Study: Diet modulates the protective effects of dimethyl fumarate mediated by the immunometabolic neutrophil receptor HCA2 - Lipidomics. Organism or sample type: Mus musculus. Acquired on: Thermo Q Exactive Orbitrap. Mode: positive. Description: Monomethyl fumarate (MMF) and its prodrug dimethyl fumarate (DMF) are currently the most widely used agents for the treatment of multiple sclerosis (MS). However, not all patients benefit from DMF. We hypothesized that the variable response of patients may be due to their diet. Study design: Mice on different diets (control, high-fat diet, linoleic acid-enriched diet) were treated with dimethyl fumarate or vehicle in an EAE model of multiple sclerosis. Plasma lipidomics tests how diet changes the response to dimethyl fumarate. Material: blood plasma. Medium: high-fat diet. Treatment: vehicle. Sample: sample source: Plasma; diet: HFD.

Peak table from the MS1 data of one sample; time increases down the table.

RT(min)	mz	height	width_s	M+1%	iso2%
3.58	1137.519	1.4e6	17	73	-
3.58	818.026	1.4e6	15	104	-
3.58	571.713	1.3e6	22	95	-
3.58	600.322	5.7e5	17	-	-
3.58	1159.501	4.9e5	20	74	-
3.58	725.513	2.8e5	15	-	-
3.63	804.527	8.1e6	20	91	-
3.63	782.514	5.8e6	17	95	-
3.63	1125.519	5.4e6	12	77	24
3.63	473.261	3.4e6	15	22	-
3.63	1097.525	2.0e6	12	70	24
3.63	1147.500	1.8e6	12	73	-
3.63	492.342	1.7e6	15	27	-
3.63	796.013	1.7e6	17	44	-
3.63	1111.504	1.5e6	17	71	29
3.63	774.001	1.3e6	17	100	-
3.63	548.310	9.2e5	15	37	-
3.63	751.988	8.0e5	17	112	-
3.63	438.295	7.6e5	12	-	-
3.63	1133.486	5.2e5	17	-	-
3.63	1238.725	3.5e5	17	81	-
3.63	1135.501	3.4e5	15	-	-
3.63	570.455	3.1e5	12	-	-
3.69	614.178	6.2e6	20	40	-
3.69	1231.340	5.9e6	15	91	37
3.69	657.200	3.6e6	17	43	12
3.69	760.501	3.5e6	17	90	-
3.69	530.355	3.2e6	15	28	-
3.69	684.161	3.0e6	17	40	10
3.69	738.488	2.5e6	15	88	-
3.69	1253.322	1.9e6	15	82	33
3.69	698.213	1.6e6	17	39	-
3.69	656.166	1.5e6	17	40	-
3.69	1123.538	1.5e6	15	-	-
3.69	706.142	1.4e6	17	44	-
3.69	716.475	1.3e6	15	77	-
3.69	1277.347	9.7e5	12	69	44
3.69	674.236	8.7e5	17	39	-
3.69	1229.344	7.6e5	12	85	-
3.69	1321.311	6.0e5	12	66	-
3.69	638.154	5.9e5	17	-	-
3.69	557.038	4.9e5	17	-	-
3.69	720.195	4.8e5	15	-	-
3.69	1194.698	4.0e5	23	60	-
3.69	1150.673	3.5e5	23	-	-
3.69	730.476	3.3e5	12	-	-
3.69	1106.649	2.9e5	20	-	-
3.69	482.403	2.6e5	17	-	-
3.69	700.129	1.9e5	12	-	-
3.74	536.368	6.2e6	14	34	-
3.74	558.350	1.3e6	12	-	-
3.74	1247.336	1.2e6	20	83	60
3.74	471.282	1.0e6	12	-	-
3.74	728.125	8.1e5	17	-	-
3.74	694.462	6.6e5	12	96	-
3.74	369.382	6.3e5	12	-	-
3.74	678.148	5.4e5	17	-	-
3.74	672.449	3.7e5	15	-	-
3.74	596.366	2.3e5	10	-	-
3.78	554.173	4.9e6	10	45	30
3.78	371.099	4.2e6	10	29	-
3.78	355.068	1.9e6	10	-	-
3.78	488.254	1.2e6	14	-	-
3.78	447.246	9.9e5	8	-	-
3.78	633.171	5.9e5	27	-	-
3.78	870.887	3.5e5	20	-	-
3.78	900.238	2.7e5	13	144	-
3.83	1161.518	8.6e6	10	68	30
3.83	650.436	4.1e6	14	27	-
3.83	428.371	3.9e6	12	-	-
3.83	1041.680	1.8e6	20	56	-
3.83	574.384	1.6e6	17	30	-
3.83	631.160	9.0e5	30	-	-
3.83	299.256	6.2e5	13	-	-
3.83	478.436	6.1e5	10	-	-
3.83	256.298	5.5e5	33	-	-
3.83	856.211	3.4e5	17	-	-
3.86	672.418	8.8e5	8	-	-
3.86	534.388	8.0e5	10	-	-
3.86	1055.693	5.9e5	10	-	-
3.91	600.400	3.8e6	11	-	-
3.91	632.168	1.4e6	31	-	-
3.91	682.325	9.1e5	10	-	-
3.94	1138.702	5.6e6	20	46	-
3.94	1374.383	1.7e6	11	-	-
3.97	808.031	4.8e6	20	101	-
3.97	1103.705	4.3e6	13	90	-
3.97	1365.388	4.2e6	14	167	-
3.97	524.433	3.1e6	13	-	-
3.97	1360.872	2.5e6	9	-	-
3.97	1661.063	2.5e6	13	108	-
3.97	1019.700	2.1e6	14	50	-
3.97	1361.377	1.6e6	16	62	-
3.97	524.687	1.5e6	16	-	-
3.97	1067.206	1.4e6	14	105	-
3.97	1045.710	1.4e6	6	-	-
3.97	1100.696	1.3e6	14	-	-
3.97	1098.690	1.2e6	16	110	-
3.97	1068.700	1.2e6	19	-	-
4.00	1571.091	1.0e7	9	122	-
4.00	1596.080	6.9e6	14	-	-
4.00	1085.685	6.3e6	13	64	27
4.00	2116.435	5.8e6	9	-	-
4.00	1627.568	4.6e6	9	111	-
4.00	1058.720	3.7e6	11	114	-
4.00	1074.689	3.1e6	9	-	-
4.00	341.303	2.1e6	18	36	-
4.00	261.929	1.9e6	9	-	-
4.00	262.180	1.2e6	9	-	-
4.00	447.285	7.9e5	14	-	-
4.05	1095.728	4.6e6	14	71	-
4.05	1127.669	1.2e6	20	-	-
4.05	1156.533	6.0e5	18	-	-
4.09	1137.699	6.7e6	23	-	-
4.09	1005.682	4.1e6	12	-	-
4.09	1027.665	3.0e6	14	65	-
4.09	720.458	9.3e5	7	-	-
4.09	496.419	6.9e5	7	-	-
4.12	562.324	8.1e6	25	35	12
4.12	572.366	7.2e6	13	29	-
4.12	513.294	1.0e6	8	-	-
4.12	504.304	1.0e6	8	-	-
4.12	828.602	8.6e5	6	-	-
4.12	784.576	8.6e5	8	-	-
4.12	1050.652	8.2e5	6	-	-
4.17	614.338	4.1e6	10	30	-
4.17	526.287	1.1e6	7	-	-
4.17	518.321	1.0e6	9	-	-
4.17	848.573	9.1e5	6	-	-
4.17	718.439	9.0e5	6	-	-
4.17	697.460	6.7e5	7	-	-
4.17	542.320	5.9e5	9	-	-
4.17	465.233	5.8e5	9	-	-
4.17	740.550	5.7e5	9	-	-
4.17	391.341	4.7e5	8	-	-
4.17	588.341	3.5e5	6	-	-
4.20	576.401	1.9e6	9	32	-
4.20	544.337	9.2e5	14	-	-
4.20	386.324	3.1e5	6	-	-
4.20	629.437	1.6e5	8	-	-
4.22	408.307	2.0e6	8	27	-
4.22	771.644	9.1e5	4	49	-
4.22	362.302	8.5e5	8	19	-
4.22	266.172	5.8e5	6	-	-
4.22	406.292	5.4e5	6	35	-
4.22	338.341	4.4e5	47	-	-
4.22	250.177	3.1e5	9	-	-
4.22	652.497	2.2e5	8	-	-
4.22	347.315	2.0e5	6	-	-
4.22	996.673	1.8e5	14	-	-
4.22	674.439	1.6e5	9	-	-
4.22	818.301	1.6e5	8	-	-
4.24	366.219	1.1e6	8	24	36
4.24	793.626	1.0e6	6	52	-
4.24	424.281	9.4e5	9	-	-
4.24	633.150	1.6e5	8	-	-
4.27	628.194	3.8e6	9	58	46
4.27	371.100	3.3e5	9	-	-
4.27	406.329	3.1e5	33	27	-
4.27	355.069	2.8e5	9	-	-
4.27	388.201	2.0e5	8	-	-
4.27	445.119	1.6e5	9	-	-
4.30	585.270	1.2e6	9	37	-
4.30	508.376	1.2e6	11	35	-
4.30	607.252	3.2e5	8	31	-
4.30	299.138	2.9e5	8	-	-
4.30	629.232	2.3e5	8	-	-
4.30	974.661	2.3e5	11	45	-
4.30	732.480	2.0e5	10	62	-
4.30	651.216	2.0e5	8	-	-
4.30	480.381	1.8e5	11	-	-
4.30	613.443	1.8e5	13	56	-
4.30	530.357	1.8e5	13	43	-
4.33	573.450	3.0e5	11	40	-
4.33	440.292	2.6e5	10	-	-
4.33	465.317	1.6e5	11	-	-
4.35	576.342	3.5e5	8	36	-
4.35	762.506	1.6e5	13	47	-
4.35	664.454	1.6e5	17	41	-
4.35	973.657	1.6e5	12	74	-
4.37	510.391	8.5e6	10	29	5
4.37	560.368	6.7e6	10	32	6
4.37	501.295	1.4e6	10	27	-
4.37	532.373	1.3e6	12	26	-
4.37	520.375	7.9e5	10	26	-
4.37	473.300	4.4e5	12	23	-
4.37	521.420	3.0e5	10	29	-
4.37	602.417	2.5e5	14	36	-
4.37	707.506	2.4e5	14	49	-
4.37	479.250	1.5e5	9	-	-
4.41	793.627	3.2e6	9	48	14
4.41	489.312	1.5e6	9	30	-
4.41	511.294	1.5e6	9	28	-
4.41	771.645	1.4e6	8	48	-
4.41	896.613	1.1e6	7	50	-
4.41	466.329	6.1e5	10	26	-
4.41	266.172	6.0e5	11	18	-
4.41	536.407	5.7e5	11	29	21
4.41	469.388	2.9e5	10	35	-
4.41	510.293	2.5e5	10	-	-
